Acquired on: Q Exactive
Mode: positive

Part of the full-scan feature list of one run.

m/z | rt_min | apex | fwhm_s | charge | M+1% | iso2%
484.164 | 3.19 | 5.8e5 | 11 | 1 | 18 | -
367.151 | 3.19 | 5.5e5 | 12 | 1 | 13 | -
288.119 | 3.21 | 2.3e6 | 39 | 1 | 12 | -
289.091 | 3.21 | 9.4e5 | 41 | 1 | 24 | 107
343.130 | 3.24 | 7.8e5 | 33 | 1 | 18 | -
187.071 | 3.26 | 1.5e6 | 42 | - | - | -
127.039 | 3.26 | 5.3e5 | 41 | - | - | -
354.120 | 3.29 | 5.9e6 | 18 | 1 | 12 | 2
169.061 | 3.29 | 1.8e6 | 39 | - | - | -
353.124 | 3.29 | 1.4e6 | 18 | - | - | -
186.096 | 3.29 | 1.3e6 | 42 | 1 | 7 | -
359.075 | 3.29 | 6.3e5 | 18 | 1 | 14 | -
170.081 | 3.34 | 2.4e6 | 21 | 1 | 8 | -
319.083 | 3.34 | 5.0e5 | 26 | 1 | 10 | -
185.092 | 3.36 | 1.4e7 | 41 | - | - | -
113.071 | 3.36 | 1.0e7 | 18 | 1 | 6 | -
167.082 | 3.36 | 7.2e5 | 41 | 1 | 8 | -
127.087 | 3.44 | 2.5e6 | 15 | 1 | 6 | -
232.154 | 3.44 | 9.9e5 | 23 | 1 | 11 | -
205.082 | 3.44 | 7.6e5 | 47 | - | - | -
398.109 | 3.44 | 5.2e5 | 26 | - | - | -
338.125 | 3.67 | 7.3e5 | 23 | 1 | 12 | -
335.106 | 3.74 | 1.0e6 | 82 | - | - | -
180.087 | 3.82 | 5.5e7 | 48 | 1 | 7 | -
157.097 | 3.86 | 7.4e6 | 19 | 1 | 8 | -
144.085 | 3.91 | 1.1e6 | 7 | - | - | -
162.076 | 3.94 | 8.7e5 | 49 | 1 | 8 | -
182.091 | 3.94 | 6.0e5 | 48 | - | - | -
136.062 | 3.96 | 1.6e6 | 22 | 1 | 6 | -
143.082 | 4.01 | 2.1e7 | 19 | 1 | 6 | -
456.115 | 4.01 | 4.3e6 | 51 | 1 | 17 | -
438.104 | 4.01 | 1.6e6 | 66 | - | - | -
125.071 | 4.01 | 1.1e6 | 57 | 1 | 7 | -
455.119 | 4.01 | 1.0e6 | 49 | - | - | -
387.070 | 4.01 | 8.3e5 | 45 | - | - | -
130.050 | 4.01 | 7.9e5 | 24 | - | - | -
488.142 | 4.04 | 6.6e6 | 46 | 1 | 17 | 5
487.145 | 4.04 | 1.6e6 | 46 | - | - | -
493.097 | 4.04 | 1.2e6 | 51 | - | - | -
343.113 | 4.04 | 8.3e5 | 55 | - | - | -
217.082 | 4.11 | 4.0e6 | 25 | 1 | 8 | -
381.118 | 4.11 | 1.4e6 | 46 | - | - | -
199.071 | 4.11 | 1.2e6 | 27 | 1 | 10 | -
382.114 | 4.14 | 5.9e6 | 45 | 1 | 14 | -
257.077 | 4.14 | 1.0e6 | 45 | 1 | 12 | -
117.085 | 4.21 | 4.3e6 | 21 | 1 | 4 | -
176.114 | 4.24 | 4.3e6 | 4 | - | - | -
425.108 | 4.26 | 5.7e5 | 21 | - | - | -
289.055 | 4.29 | 9.7e6 | 30 | 1 | 13 | 2
166.086 | 4.29 | 8.6e6 | 6 | - | - | -
470.095 | 4.29 | 7.5e6 | 24 | 1 | 15 | 4
220.118 | 4.29 | 4.3e6 | 49 | - | - | -
240.071 | 4.29 | 2.5e6 | 22 | 1 | 7 | -
398.109 | 4.29 | 2.4e6 | 40 | 1 | 16 | -
426.104 | 4.29 | 2.4e6 | 21 | - | - | -
469.098 | 4.29 | 2.0e6 | 24 | - | - | -
475.050 | 4.29 | 1.1e6 | 33 | 1 | 14 | -
245.027 | 4.29 | 9.7e5 | 22 | - | - | -
397.113 | 4.29 | 6.0e5 | 40 | - | - | -
409.113 | 4.29 | 5.4e5 | 64 | - | - | -
205.034 | 4.29 | 5.3e5 | 22 | - | - | -
201.087 | 4.34 | 1.5e6 | 49 | - | - | -
511.121 | 4.39 | 6.3e5 | 24 | 1 | 21 | -
148.061 | 4.41 | 1.8e6 | 15 | - | - | -
176.114 | 4.43 | 5.0e7 | 25 | 1 | 0 | -
166.086 | 4.43 | 2.8e7 | 22 | 1 | 10 | 1
810.599 | 4.43 | 1.9e6 | 54 | 1 | 52 | -
464.161 | 4.43 | 1.7e6 | 24 | 1 | 12 | -
628.173 | 4.43 | 1.4e6 | 21 | 1 | 19 | -
789.618 | 4.43 | 1.3e6 | 58 | - | - | -
454.134 | 4.43 | 1.1e6 | 24 | 1 | 23 | -
126.101 | 4.43 | 1.0e6 | 22 | - | - | -
618.146 | 4.43 | 8.6e5 | 18 | 1 | 26 | -
245.095 | 4.43 | 5.9e5 | 43 | - | - | -
646.221 | 4.43 | 5.1e5 | 19 | - | - | -
628.210 | 4.43 | 5.1e5 | 19 | - | - | -
129.105 | 4.46 | 2.0e7 | 25 | - | - | -
120.081 | 4.46 | 8.3e6 | 22 | 1 | 8 | -
760.583 | 4.46 | 5.6e6 | 57 | 1 | 50 | 14
175.110 | 4.46 | 4.5e6 | 22 | - | - | -
786.599 | 4.46 | 3.9e6 | 55 | 1 | 47 | -
172.106 | 4.46 | 2.1e6 | 22 | 1 | 4 | 10
732.553 | 4.46 | 2.0e6 | 55 | 1 | 45 | 26
128.101 | 4.46 | 1.7e6 | 24 | - | - | -
782.568 | 4.46 | 1.1e6 | 46 | 1 | 48 | -
784.583 | 4.46 | 9.0e5 | 39 | - | - | -
746.568 | 4.46 | 5.1e5 | 58 | 1 | 42 | -
808.584 | 4.48 | 1.5e6 | 54 | 1 | 54 | -
758.567 | 4.48 | 1.3e6 | 51 | 1 | 48 | -
586.200 | 4.48 | 1.1e6 | 28 | - | - | -
576.173 | 4.51 | 6.5e5 | 28 | - | - | -
410.109 | 4.53 | 2.2e6 | 58 | - | - | -
704.577 | 4.58 | 4.9e5 | 51 | 1 | 32 | -
148.061 | 4.71 | 2.6e6 | 18 | - | - | -
206.066 | 4.76 | 2.2e6 | 121 | 1 | 10 | -
427.124 | 4.76 | 1.6e6 | 55 | - | - | -
428.120 | 4.78 | 6.6e6 | 55 | 1 | 16 | 4
83.060 | 4.78 | 6.2e5 | 260 | - | - | -
148.061 | 4.81 | 3.2e6 | 12 | 1 | 6 | -
433.075 | 4.81 | 1.5e6 | 69 | 1 | 15 | -
